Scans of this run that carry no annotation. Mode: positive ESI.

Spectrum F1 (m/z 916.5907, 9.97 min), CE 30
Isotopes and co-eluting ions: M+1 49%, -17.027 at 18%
227.1629 0.943
280.0480 1.000
460.7707 0.852
539.8647 0.915
652.3260 0.965

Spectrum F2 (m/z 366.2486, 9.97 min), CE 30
123.0812 0.779
284.2922 1.000
288.7544 0.811

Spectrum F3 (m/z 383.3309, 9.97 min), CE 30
130.1712 0.181
184.0670 0.203
330.8433 0.203
344.2067 0.206
383.3325 1.000

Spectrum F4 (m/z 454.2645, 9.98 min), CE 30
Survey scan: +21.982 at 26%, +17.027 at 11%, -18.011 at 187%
88.1123 1.000
165.1583 0.751
181.1719 0.765
195.0583 0.879
257.2373 0.812

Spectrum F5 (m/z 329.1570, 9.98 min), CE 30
84.5725 1.000
85.4021 0.914
95.8633 0.798
105.6478 0.970
138.2266 0.840
155.0627 0.878

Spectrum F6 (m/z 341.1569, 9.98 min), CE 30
57.0928 0.732
58.8321 0.846
78.9453 0.810
80.9734 0.734
87.0827 0.715
92.8171 0.696
94.1652 0.820
97.2935 0.696
124.3053 1.000
140.6915 0.768
182.7630 0.788

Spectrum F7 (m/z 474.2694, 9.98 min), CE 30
59.0604 0.775
86.0876 0.383
88.1119 1.000
103.0087 0.342
111.9154 0.387
459.2123 0.496

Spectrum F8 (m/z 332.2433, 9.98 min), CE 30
66.9371 0.509
74.9445 0.561
88.1120 1.000
169.0861 0.767

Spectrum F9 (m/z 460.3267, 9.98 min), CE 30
88.1119 1.000
119.0854 0.780
159.0654 0.500
368.8181 0.393
383.3154 0.755

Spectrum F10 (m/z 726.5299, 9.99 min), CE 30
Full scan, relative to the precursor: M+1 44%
119.0853 1.000
129.0546 0.043
585.4875 0.251

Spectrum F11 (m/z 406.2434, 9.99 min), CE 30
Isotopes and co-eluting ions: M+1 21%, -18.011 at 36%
57.7989 0.498
59.3220 0.540
60.5225 0.569
88.1119 1.000
92.9440 0.462
93.5221 0.501
93.6627 0.554
96.6810 0.461
123.0812 0.499
134.2306 0.567

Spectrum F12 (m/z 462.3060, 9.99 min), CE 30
81.8445 0.300
88.1120 1.000
102.1280 0.651
105.1953 0.386
109.7030 0.368
158.5814 0.375
177.4538 0.347
197.3694 0.331

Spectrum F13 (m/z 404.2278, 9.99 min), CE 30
59.0604 0.315
88.1119 1.000
97.6931 0.315
115.3058 0.329
386.1543 0.286

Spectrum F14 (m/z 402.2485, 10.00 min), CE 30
52.0375 0.286
54.0452 0.364
62.0231 0.341
88.1122 1.000
102.1279 0.622
341.7109 0.330

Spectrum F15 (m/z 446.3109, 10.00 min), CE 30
53.3291 0.223
88.1120 1.000
102.1280 0.326
226.2527 0.205

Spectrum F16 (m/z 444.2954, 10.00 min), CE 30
53.5816 0.331
58.9939 0.363
67.1316 0.383
88.1119 1.000
159.5734 0.389

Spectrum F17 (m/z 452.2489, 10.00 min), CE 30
103.9873 0.619
108.1347 0.563
133.0860 1.000
138.1249 0.581
232.2343 0.668
239.1492 0.766
251.9054 0.709

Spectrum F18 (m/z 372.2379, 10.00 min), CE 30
65.3706 0.250
88.1120 1.000
100.6906 0.263
122.6381 0.243
213.9349 0.278

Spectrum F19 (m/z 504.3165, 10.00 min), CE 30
88.1118 1.000
205.1228 0.346
219.0669 0.313
499.3652 0.346

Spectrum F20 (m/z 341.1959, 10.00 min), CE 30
52.4866 0.909
58.7421 0.973
59.7461 0.962
112.1297 0.906
120.7704 0.985
173.4153 0.896
213.0355 1.000
214.6886 0.960

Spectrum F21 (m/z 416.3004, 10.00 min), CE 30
55.9951 0.316
59.0602 0.280
88.1120 1.000
102.1276 0.363

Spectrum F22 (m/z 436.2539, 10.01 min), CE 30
129.8864 0.081
149.0230 1.000
150.8992 0.091
167.0333 0.179
310.1618 0.101
359.9419 0.087

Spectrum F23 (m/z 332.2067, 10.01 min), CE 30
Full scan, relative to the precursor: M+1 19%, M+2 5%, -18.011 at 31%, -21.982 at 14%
67.9011 0.621
88.1119 1.000
169.0872 0.925
194.1955 0.609
211.7803 0.645
248.7229 0.529

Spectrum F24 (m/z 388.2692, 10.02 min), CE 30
88.1119 1.000
196.9182 0.176
235.9759 0.157
354.0296 0.168

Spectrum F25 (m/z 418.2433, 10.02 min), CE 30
59.0604 0.318
74.0964 0.475
88.1119 1.000
102.1270 0.380
169.0855 0.333

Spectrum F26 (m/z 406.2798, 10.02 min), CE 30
61.6282 0.530
69.2382 0.527
73.6076 0.491
75.3564 0.548
88.1117 1.000
91.1141 0.547
122.8125 0.531
239.9761 0.628

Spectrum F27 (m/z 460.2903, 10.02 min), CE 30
88.1120 0.813
102.1278 0.329
119.0856 0.505
130.0484 0.258
137.0794 0.274
159.0652 1.000
383.3161 0.446

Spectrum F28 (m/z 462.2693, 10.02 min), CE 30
60.0718 0.440
60.0807 0.477
88.1119 1.000
99.0436 0.589
211.1752 0.458
400.3243 0.499

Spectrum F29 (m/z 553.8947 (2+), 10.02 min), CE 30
122.3647 0.519
123.1170 1.000
148.8662 0.552
627.5453 0.600

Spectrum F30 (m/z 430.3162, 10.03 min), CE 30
59.0603 0.323
88.1120 1.000
183.0597 0.290
302.3346 0.277

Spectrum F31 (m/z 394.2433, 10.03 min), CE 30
66.9519 0.731
88.1124 0.857
195.1212 1.000
204.1859 0.757
323.2854 0.799

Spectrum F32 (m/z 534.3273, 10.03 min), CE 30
59.0602 1.000
137.9038 0.900
192.0407 0.786
335.1479 0.786

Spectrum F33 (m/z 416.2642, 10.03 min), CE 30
72.9945 0.404
88.1120 1.000
144.0270 0.352
229.0803 0.403

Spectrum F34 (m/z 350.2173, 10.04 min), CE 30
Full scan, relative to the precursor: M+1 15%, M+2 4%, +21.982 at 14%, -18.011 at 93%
79.9289 0.951
123.0799 0.794
159.2090 0.811
185.8991 0.787
275.9911 1.000

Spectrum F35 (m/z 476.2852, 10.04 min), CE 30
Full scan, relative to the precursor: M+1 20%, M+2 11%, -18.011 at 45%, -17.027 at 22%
51.2460 0.910
59.0604 1.000
59.9336 0.805
72.5621 0.779
79.5253 0.724
94.6477 0.985
222.7237 0.832

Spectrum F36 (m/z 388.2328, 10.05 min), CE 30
50.2950 0.167
57.8190 0.165
80.9646 0.149
83.5835 0.151
88.1119 1.000
102.1270 0.205
121.5398 0.174

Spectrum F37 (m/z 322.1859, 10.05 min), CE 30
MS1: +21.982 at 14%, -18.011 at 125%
170.8853 1.000
220.3146 0.869
247.8072 0.878
269.1305 0.880

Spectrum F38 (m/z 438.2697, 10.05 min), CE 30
68.6717 0.612
133.0855 1.000
345.3216 0.686

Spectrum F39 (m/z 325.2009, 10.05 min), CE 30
87.1215 0.743
123.0800 1.000
147.0966 0.775
150.9066 0.896
193.0859 0.945

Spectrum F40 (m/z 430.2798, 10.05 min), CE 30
88.1121 1.000
99.9117 0.380
133.4052 0.404
155.5808 0.424
200.4611 0.362
203.3801 0.448
279.6229 0.418
292.1058 0.371

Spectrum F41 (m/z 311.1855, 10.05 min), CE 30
60.2753 0.841
65.2345 0.883
66.7870 0.853
79.6668 0.822
179.8934 1.000
222.5432 0.896
286.2910 0.816

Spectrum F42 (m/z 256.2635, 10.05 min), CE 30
51.2644 0.180
93.9846 0.181
96.7222 0.139
111.0794 0.161
125.6251 0.167
256.2631 1.000

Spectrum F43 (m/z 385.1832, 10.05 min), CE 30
50.0082 0.542
55.9055 0.545
88.1122 1.000
97.0649 0.924
109.0647 0.910
359.2847 0.573

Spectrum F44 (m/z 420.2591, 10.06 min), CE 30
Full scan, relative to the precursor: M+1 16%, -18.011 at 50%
58.6507 0.839
61.7586 0.790
135.1377 0.933
144.5771 0.895
356.3270 1.000

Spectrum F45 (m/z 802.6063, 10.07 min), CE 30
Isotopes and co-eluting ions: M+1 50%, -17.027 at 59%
184.0732 1.000
744.5527 0.049

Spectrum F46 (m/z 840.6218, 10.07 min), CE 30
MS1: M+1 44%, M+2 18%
102.0548 0.109
184.0732 1.000
185.0761 0.110
341.3064 0.089
625.5197 0.183
641.9313 0.061

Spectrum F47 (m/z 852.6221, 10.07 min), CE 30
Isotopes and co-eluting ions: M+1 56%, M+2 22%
184.0733 1.000
435.3569 0.040
440.9488 0.044

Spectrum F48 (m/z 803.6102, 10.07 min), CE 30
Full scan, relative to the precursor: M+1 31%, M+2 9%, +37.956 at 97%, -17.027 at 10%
86.0965 0.187
146.9816 0.536
184.0731 1.000
185.0767 0.122
325.2131 0.041
599.5046 0.171
621.4871 0.896
745.4662 0.238

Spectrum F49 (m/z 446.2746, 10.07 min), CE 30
88.1120 1.000
99.0079 0.425
112.9952 0.527
260.7923 0.554

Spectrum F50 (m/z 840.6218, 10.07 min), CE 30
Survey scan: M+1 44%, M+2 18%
184.0731 1.000
782.5716 0.076

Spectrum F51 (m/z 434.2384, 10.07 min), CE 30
54.2234 0.467
71.4175 0.478
79.8028 0.495
88.1121 1.000
158.9203 0.489
281.5413 0.519
297.4159 0.522

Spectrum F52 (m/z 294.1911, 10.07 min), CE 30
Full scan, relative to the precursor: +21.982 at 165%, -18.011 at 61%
142.7264 0.937
159.2115 1.000
252.5675 0.983

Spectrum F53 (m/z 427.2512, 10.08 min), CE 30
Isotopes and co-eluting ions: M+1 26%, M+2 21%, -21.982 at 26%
88.1115 0.102
159.1389 0.108
194.9951 0.179
210.9916 0.167
229.0018 0.211
263.0573 0.120
265.0738 0.226
281.0697 0.175
427.2514 1.000

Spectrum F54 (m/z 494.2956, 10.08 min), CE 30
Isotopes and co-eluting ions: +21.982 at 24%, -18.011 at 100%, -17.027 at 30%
64.0281 0.734
66.0183 0.734
70.9989 1.000
87.9219 0.734
107.8533 0.753
117.8412 0.782
127.8735 0.733
133.9207 0.743
150.0412 0.951
153.1886 0.721
172.9597 0.757
210.1602 0.920
212.9237 0.750
221.9348 0.775
224.1814 0.884
263.8224 0.773
289.7882 0.762
331.6875 0.788
403.0594 0.728
421.7271 0.722
481.4790 0.773
490.8237 0.731

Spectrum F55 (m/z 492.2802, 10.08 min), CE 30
59.0603 1.000
66.0445 0.610
102.1280 0.636
107.9082 0.498
131.9065 0.546
276.2378 0.531
280.8489 0.576

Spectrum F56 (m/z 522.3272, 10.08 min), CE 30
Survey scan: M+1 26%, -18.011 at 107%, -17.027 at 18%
68.1135 0.667
78.8676 0.854
85.9369 1.000
210.8305 0.729
238.4280 0.805
329.1343 0.704
357.6170 0.712

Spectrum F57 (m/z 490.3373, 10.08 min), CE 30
57.1757 0.815
57.2420 0.948
64.0503 0.961
66.2211 0.873
100.7906 1.000
152.8020 0.867
158.4066 0.827
353.5347 0.816
408.1883 0.890

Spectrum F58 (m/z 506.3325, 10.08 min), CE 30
57.3441 0.368
75.3749 0.347
88.1120 1.000
99.0446 0.410

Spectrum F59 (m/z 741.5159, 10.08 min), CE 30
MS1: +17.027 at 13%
313.2708 0.571
314.2781 0.742
315.2780 0.530
574.6266 0.467
599.4953 0.734
600.4976 1.000

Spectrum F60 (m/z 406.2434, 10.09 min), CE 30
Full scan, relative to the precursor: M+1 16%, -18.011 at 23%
59.0601 1.000
63.9336 0.833
161.8131 0.846
388.3049 0.767

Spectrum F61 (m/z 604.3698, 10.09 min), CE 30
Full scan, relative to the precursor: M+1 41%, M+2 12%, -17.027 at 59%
161.9649 0.094
174.1788 0.122
195.1512 0.100
379.9265 0.117
427.2516 1.000

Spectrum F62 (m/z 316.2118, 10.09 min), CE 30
111.0447 1.000
180.9567 0.739
255.1394 0.778

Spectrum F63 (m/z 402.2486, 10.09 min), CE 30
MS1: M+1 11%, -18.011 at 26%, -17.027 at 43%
51.4682 0.524
53.1074 0.598
53.2632 0.540
88.1123 1.000
173.8733 0.494
187.3035 0.564
201.5729 0.550
241.2094 0.553

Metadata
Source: Caenorhabditis elegans
Acquired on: Thermo Orbitrap ID-X Tribrid
Run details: method: positive mode lipidomics, C18; medium: NGM plates with OP50, 51 mM NaCl; genotype: osm-8(dr170) mutant; material: whole worms (day 1 adults); time: day 1 adult; chromatography: Reversed phase; Thermo Accucore Vanquish C18+ UHPLC (100 x 2.1mm, 1.5um)
Data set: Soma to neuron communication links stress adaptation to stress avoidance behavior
